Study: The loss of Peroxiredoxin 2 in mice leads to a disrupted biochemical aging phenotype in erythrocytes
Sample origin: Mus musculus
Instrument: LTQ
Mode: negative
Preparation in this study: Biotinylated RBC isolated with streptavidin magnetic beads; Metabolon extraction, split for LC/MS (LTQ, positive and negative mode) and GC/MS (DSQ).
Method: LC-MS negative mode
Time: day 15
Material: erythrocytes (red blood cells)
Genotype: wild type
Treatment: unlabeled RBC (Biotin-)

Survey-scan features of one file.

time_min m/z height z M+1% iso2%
5.39 642.5 2.8e3 - - -
5.40 454.3 7.7e3 - - -
5.40 356.2 6.4e3 - - -
5.40 468.4 5.9e3 - - -
5.40 416.3 5.6e3 - - -
5.40 650.7 4.9e3 - - -
5.40 118.3 4.3e3 - - -
5.40 657.6 3.6e3 - - -
5.40 262.3 3.4e3 - - -
5.40 836.5 2.8e3 - - -
5.40 128.3 2.8e3 - - -
5.40 694.3 1.2e4 1 37 -
5.40 531.4 1.1e4 1 36 -
5.40 430.4 9.1e3 - - -
5.40 407.5 7.8e3 - - -
5.40 520.2 7.2e3 - - -
5.40 525.4 6.2e3 - - -
5.40 588.6 5.9e3 - - -
5.40 637.9 5.6e3 - - -
5.40 434.5 5.2e3 - - -
5.40 636.6 4.4e3 - - -
5.40 687.2 4.2e3 - - -
5.40 587.2 3.2e3 - - -
5.40 774.4 2.6e3 - - -
5.41 144.4 1.1e4 - - -
5.41 389.3 1.0e4 - - -
5.41 496.3 8.9e3 - - -
5.41 369.2 8.9e3 - - -
5.41 464.2 6.6e3 - - -
5.41 681.3 5.2e3 1 55 -
5.41 622.7 4.9e3 - - -
5.41 795.1 4.8e3 - - -
5.41 452.4 4.8e3 - - -
5.41 308.3 4.5e3 - - -
5.41 634.9 4.1e3 - - -
5.41 524.1 3.8e3 - - -
5.41 436.4 3.6e3 - - -
5.41 631.5 2.3e3 - - -
5.42 374.8 9.2e3 - - -
5.42 235.3 8.8e3 - - -
5.42 372.4 7.4e3 - - -
5.42 342.3 6.0e3 - - -
5.42 494.3 5.8e3 - - -
5.42 472.4 5.4e3 - - -
5.42 526.6 5.2e3 - - -
5.42 449.1 4.6e3 - - -
5.42 618.0 3.4e3 - - -
5.42 600.2 2.7e3 - - -
5.42 570.3 1.2e4 - - -
5.42 427.4 7.3e3 - - -
5.42 391.4 7.2e3 - - -
5.42 451.4 6.8e3 - - -
5.42 422.1 6.6e3 - - -
5.42 216.4 6.1e3 - - -
5.42 695.2 5.9e3 - - -
5.42 444.2 5.8e3 - - -
5.42 478.4 5.8e3 - - -
5.42 449.5 5.8e3 - - -
5.42 670.6 5.3e3 - - -
5.42 547.4 4.7e3 - - -
5.42 596.5 4.2e3 - - -
5.42 623.3 4.0e3 - - -
5.42 562.7 3.8e3 - - -
5.42 748.4 3.6e3 - - -
5.42 142.3 3.5e3 - - -
5.42 772.5 3.1e3 - - -
5.42 156.3 2.9e3 - - -
5.42 276.2 2.2e3 - - -
5.43 834.6 1.2e4 - - -
5.43 558.5 9.3e3 - - -
5.43 431.4 9.3e3 - - -
5.43 500.4 7.9e3 - - -
5.43 792.5 7.1e3 - - -
5.43 636.9 6.9e3 - - -
5.43 376.4 6.2e3 - - -
5.43 858.5 1.2e4 - - -
5.43 349.4 1.2e4 - - -
5.43 348.6 1.2e4 - - -
5.43 337.3 1.2e4 - - -
5.43 367.4 1.1e4 - - -
5.43 357.2 1.1e4 - - -
5.43 169.2 9.7e3 - - -
5.43 790.6 8.7e3 - - -
5.43 132.2 6.4e3 - - -
5.43 448.4 5.6e3 - - -
5.43 502.5 5.3e3 - - -
5.43 581.0 3.8e3 - - -
5.43 862.2 3.1e3 - - -
5.44 817.9 9.7e3 - - -
5.44 387.2 9.3e3 - - -
5.44 590.6 6.4e3 - - -
5.44 723.7 6.3e3 - - -
5.44 408.2 5.1e3 - - -
5.44 430.2 5.0e3 - - -
5.44 626.5 4.1e3 - - -
5.44 551.4 3.3e3 - - -
5.44 667.8 3.1e3 - - -
5.44 845.3 2.9e3 - - -
5.44 549.4 2.7e3 - - -
5.44 640.8 2.6e3 - - -
5.44 842.1 2.5e3 - - -
5.44 736.5 2.5e3 - - -
5.45 471.3 8.8e3 - - -
5.45 592.6 8.5e3 - - -
5.45 397.5 7.6e3 - - -
5.45 663.8 6.1e3 - - -
5.45 591.6 5.1e3 - - -
5.45 676.1 5.1e3 - - -
5.45 203.2 4.9e3 - - -
5.45 630.6 4.3e3 - - -
5.45 194.2 4.1e3 - - -
5.45 196.1 3.6e3 - - -
5.45 539.9 3.4e3 - - -
5.45 128.4 3.0e3 - - -
5.46 440.4 1.1e4 - - -
5.46 334.5 8.9e3 - - -
5.46 415.3 8.0e3 - - -
5.46 692.7 7.5e3 - - -
5.46 493.4 6.3e3 - - -
5.46 111.1 5.0e3 - - -
5.46 860.5 4.2e3 - - -
5.46 595.5 4.1e3 - - -
5.46 369.8 3.6e3 - - -
5.46 678.4 2.4e3 - - -
5.46 664.3 1.1e4 - - -
5.46 413.3 1.0e4 - - -
5.46 414.0 9.5e3 - - -
5.46 506.3 9.4e3 - - -
5.46 691.4 9.0e3 - - -
5.46 424.3 7.5e3 - - -
5.46 637.5 7.3e3 1 65 -
5.46 505.3 6.5e3 - - -
5.46 557.4 6.3e3 - - -
5.46 666.8 6.3e3 - - -
5.46 435.3 6.1e3 - - -
5.46 580.3 5.6e3 - - -
5.46 290.1 5.1e3 - - -
5.46 495.5 4.4e3 - - -
5.46 681.7 4.4e3 - - -
5.46 870.8 2.2e3 - - -
5.47 761.6 1.3e4 - - -
5.47 378.3 1.1e4 - - -
5.47 455.6 1.0e4 - - -
5.47 388.5 7.3e3 - - -
5.47 732.6 4.9e3 - - -
5.47 450.5 3.4e3 - - -
5.47 705.9 2.3e3 - - -
5.47 544.6 1.9e3 - - -
5.47 419.7 9.3e3 - - -
5.47 859.5 9.1e3 - - -
5.47 554.5 6.3e3 - - -
5.47 573.4 6.3e3 - - -
5.47 854.1 6.0e3 - - -
5.47 430.4 5.5e3 - - -
5.47 675.4 4.0e3 - - -
5.47 715.3 3.0e3 - - -
5.47 236.2 2.5e3 - - -
5.48 354.5 1.1e4 - - -
5.48 469.4 9.1e3 - - -
5.48 454.4 8.8e3 - - -
5.48 355.5 8.1e3 - - -
5.48 177.1 6.9e3 - - -
5.48 168.2 6.7e3 - - -
5.48 442.9 6.4e3 - - -
5.48 585.2 6.0e3 - - -
5.48 384.2 5.1e3 - - -
5.48 868.4 4.6e3 - - -
5.48 658.5 4.4e3 - - -
5.48 240.2 2.2e3 - - -
5.49 561.6 1.0e4 - - -
5.49 601.1 9.6e3 - - -
5.49 852.2 9.1e3 - - -
5.49 566.5 8.0e3 - - -
5.49 412.4 7.9e3 - - -
5.49 773.4 7.7e3 - - -
5.49 584.1 7.2e3 - - -
5.49 818.3 7.0e3 - - -
5.49 226.4 6.6e3 - - -
5.49 804.4 5.6e3 - - -
5.49 600.2 5.6e3 - - -
5.49 570.8 5.3e3 - - -
5.49 740.5 2.8e3 - - -
5.49 274.5 1.1e4 - - -
5.49 762.5 9.7e3 1 66 -
5.49 397.2 8.5e3 - - -
5.49 723.4 8.5e3 1 46 -
5.49 574.2 8.3e3 - - -
5.49 652.7 8.2e3 - - -
5.49 750.6 7.9e3 - - -
5.49 701.5 5.4e3 - - -
5.49 919.8 5.1e3 - - -
5.49 862.6 4.6e3 - - -
5.49 217.2 3.4e3 - - -
5.49 747.4 2.2e3 - - -
5.50 230.2 1.0e4 - - -
5.50 835.7 8.6e3 - - -
5.50 723.9 7.1e3 - - -
5.50 596.0 6.9e3 - - -
5.50 709.4 5.7e3 - - -
5.50 587.3 5.5e3 - - -
5.50 466.9 5.5e3 - - -
5.50 604.3 5.3e3 - - -
5.50 289.1 5.0e3 - - -
5.50 826.5 4.4e3 - - -
5.50 586.1 4.1e3 - - -
5.51 440.3 1.3e4 - - -
5.51 463.2 7.6e3 - - -
5.51 681.1 7.5e3 - - -
5.51 231.2 7.0e3 - - -
5.51 679.9 6.6e3 - - -
5.51 260.1 5.0e3 - - -
5.51 606.5 4.8e3 - - -
5.51 754.8 3.4e3 - - -
5.51 853.7 3.0e3 - - -
5.51 731.5 1.0e4 - - -
5.51 396.4 9.6e3 - - -
5.51 326.2 7.8e3 - - -
5.51 374.4 7.4e3 - - -
5.51 235.3 6.9e3 - - -
5.51 847.4 6.3e3 - - -
5.51 846.0 5.7e3 - - -
5.51 663.4 5.5e3 - - -
5.51 434.3 5.5e3 - - -
5.51 591.5 4.2e3 - - -
5.51 493.2 4.1e3 - - -
5.52 372.7 1.2e4 - - -
5.52 494.8 9.3e3 - - -
5.52 563.8 6.7e3 - - -
5.52 433.2 6.2e3 - - -
5.52 462.3 6.1e3 - - -
5.52 930.3 5.4e3 - - -
5.52 192.2 4.8e3 - - -
5.52 458.7 4.5e3 - - -
5.53 633.8 9.1e3 - - -
5.53 464.5 7.7e3 - - -
5.53 695.7 6.8e3 - - -
5.53 774.5 6.4e3 - - -
5.53 657.0 5.5e3 - - -
5.53 627.4 5.2e3 - - -
5.53 679.4 4.2e3 - - -
5.53 612.6 4.2e3 - - -
5.53 628.3 4.2e3 - - -
5.53 391.4 4.1e3 - - -
5.53 220.2 4.0e3 - - -
5.53 674.3 3.4e3 - - -
5.53 579.3 3.3e3 - - -
5.53 444.1 3.1e3 - - -
5.53 622.6 9.1e3 - - -
5.53 384.7 8.5e3 - - -
5.53 393.2 6.4e3 - - -
5.53 495.2 6.0e3 - - -
5.53 580.2 5.8e3 - - -
5.53 485.2 5.5e3 - - -
5.53 370.4 5.1e3 - - -
5.53 710.6 4.8e3 - - -
5.53 356.3 4.8e3 - - -
5.53 537.7 4.4e3 - - -
5.53 570.2 4.3e3 - - -
5.53 605.4 3.7e3 - - -
5.53 276.1 3.7e3 - - -
5.53 202.2 3.3e3 - - -
5.53 548.8 3.3e3 - - -
5.53 546.1 3.1e3 - - -
5.54 819.9 1.2e4 - - -
5.54 461.4 1.1e4 - - -
5.54 633.0 6.4e3 - - -
5.54 344.2 5.2e3 - - -
5.54 508.6 4.8e3 - - -
5.54 496.4 3.7e3 - - -
5.54 684.0 2.9e3 - - -
5.54 348.3 8.1e3 - - -
5.54 645.7 6.3e3 - - -
5.54 421.4 5.7e3 - - -
5.54 264.4 5.4e3 - - -
5.54 390.6 4.4e3 - - -
5.54 402.1 4.2e3 - - -
5.54 682.9 4.0e3 - - -
5.54 618.7 3.8e3 - - -
5.54 515.3 2.4e3 - - -
5.55 392.5 1.1e4 - - -
5.55 460.7 8.9e3 - - -
5.55 182.2 8.2e3 - - -
5.55 660.6 7.7e3 - - -
5.55 416.7 7.5e3 - - -
5.55 464.1 7.1e3 - - -
5.55 636.6 5.7e3 - - -
5.55 188.3 5.6e3 - - -
5.55 237.2 5.3e3 - - -
5.55 371.1 5.0e3 - - -
5.55 414.2 4.6e3 - - -
5.55 178.2 4.6e3 - - -
5.55 848.7 4.6e3 - - -
5.55 812.5 4.2e3 - - -
5.55 693.8 3.7e3 - - -
5.55 624.7 3.2e3 - - -
5.56 762.7 1.1e4 - - -
5.56 427.2 1.0e4 - - -
5.56 520.5 8.6e3 - - -
5.56 870.4 7.4e3 1 59 -
5.56 859.3 7.3e3 - - -
5.56 887.1 7.0e3 - - -
5.56 356.7 6.9e3 - - -
5.56 796.3 6.2e3 - - -
5.56 845.5 5.6e3 - - -
5.56 335.4 4.6e3 - - -
5.56 596.3 4.4e3 - - -
5.56 658.8 4.4e3 - - -
5.56 642.0 3.4e3 - - -
5.56 611.0 2.2e3 - - -
5.56 208.2 1.2e4 - - -
5.56 408.3 9.9e3 - - -
5.56 690.0 9.1e3 - - -
5.56 401.4 8.8e3 - - -
5.56 398.4 8.3e3 - - -
5.56 681.4 6.1e3 1 43 -
5.56 521.3 5.4e3 - - -
5.56 324.4 5.2e3 - - -
5.56 678.8 5.0e3 - - -
5.56 147.2 4.6e3 - - -
5.56 388.3 3.0e3 - - -
5.57 505.8 1.1e4 - - -
5.57 561.5 8.7e3 - - -
5.57 400.2 8.3e3 - - -
5.57 419.4 7.4e3 - - -
5.57 144.2 6.3e3 - - -
5.57 504.7 6.2e3 - - -
5.57 287.3 4.7e3 - - -
5.57 273.3 4.5e3 - - -
5.57 577.6 3.1e3 - - -
5.57 263.2 3.0e3 - - -
5.57 581.8 2.9e3 - - -
5.58 538.5 1.3e4 - - -
5.58 443.3 6.8e3 - - -
5.58 141.1 6.3e3 - - -
5.58 861.9 6.3e3 - - -
5.58 371.4 5.6e3 - - -
5.58 902.4 5.3e3 - - -
5.58 569.5 5.3e3 - - -
5.58 888.3 4.8e3 - - -
5.58 804.4 4.4e3 - - -
5.58 624.4 2.8e3 - - -
5.58 719.6 1.1e4 - - -
5.58 506.6 9.9e3 - - -
5.58 518.5 8.9e3 - - -
5.58 393.0 7.2e3 - - -
5.58 111.1 6.7e3 - - -
5.58 881.8 6.6e3 - - -
5.58 375.3 6.4e3 - - -
5.58 888.9 5.6e3 - - -
5.58 526.3 5.1e3 - - -
5.58 466.7 4.5e3 - - -
5.58 608.8 2.9e3 - - -
5.59 441.3 1.0e4 - - -
5.59 146.2 8.2e3 - - -
5.59 848.2 5.9e3 - - -
5.59 658.4 5.6e3 - - -
5.59 643.3 5.2e3 - - -
5.59 729.5 4.6e3 - - -
5.59 584.3 4.6e3 - - -
5.59 780.2 3.1e3 - - -
5.59 824.6 2.9e3 - - -
5.59 236.3 2.4e3 - - -
5.60 476.4 1.2e4 - - -
5.60 690.6 8.0e3 - - -
5.60 861.0 7.4e3 1 87 -
5.60 392.2 7.1e3 - - -
5.60 570.1 7.1e3 - - -
5.60 843.2 6.8e3 - - -
5.60 775.6 3.9e3 - - -
5.60 724.7 3.4e3 - - -
5.60 673.5 2.9e3 - - -
5.60 599.4 1.3e4 - - -
5.60 394.4 1.3e4 - - -
5.60 382.2 1.1e4 - - -
5.60 134.3 9.2e3 - - -
5.60 884.2 8.3e3 - - -
5.60 265.2 6.3e3 - - -
5.60 452.4 5.9e3 - - -
5.60 128.2 5.4e3 - - -
5.60 655.2 5.1e3 - - -
5.60 516.6 3.7e3 - - -
5.61 778.6 9.7e3 - - -
5.61 816.4 8.2e3 - - -
5.61 666.7 1.2e4 - - -
5.61 574.8 9.6e3 - - -
5.61 617.6 8.9e3 - - -
5.61 383.3 8.8e3 - - -
5.61 244.2 8.0e3 - - -
5.61 870.4 7.7e3 - - -
5.61 610.5 6.4e3 - - -
5.61 720.3 5.8e3 - - -
5.61 677.3 5.0e3 - - -
5.61 238.2 5.0e3 - - -
5.61 503.2 4.0e3 - - -
5.61 202.2 3.5e3 - - -
5.61 266.3 2.9e3 - - -
5.62 823.4 1.2e4 - - -
5.62 211.8 1.2e4 - - -
5.62 375.1 1.0e4 - - -
5.62 422.5 9.5e3 - - -
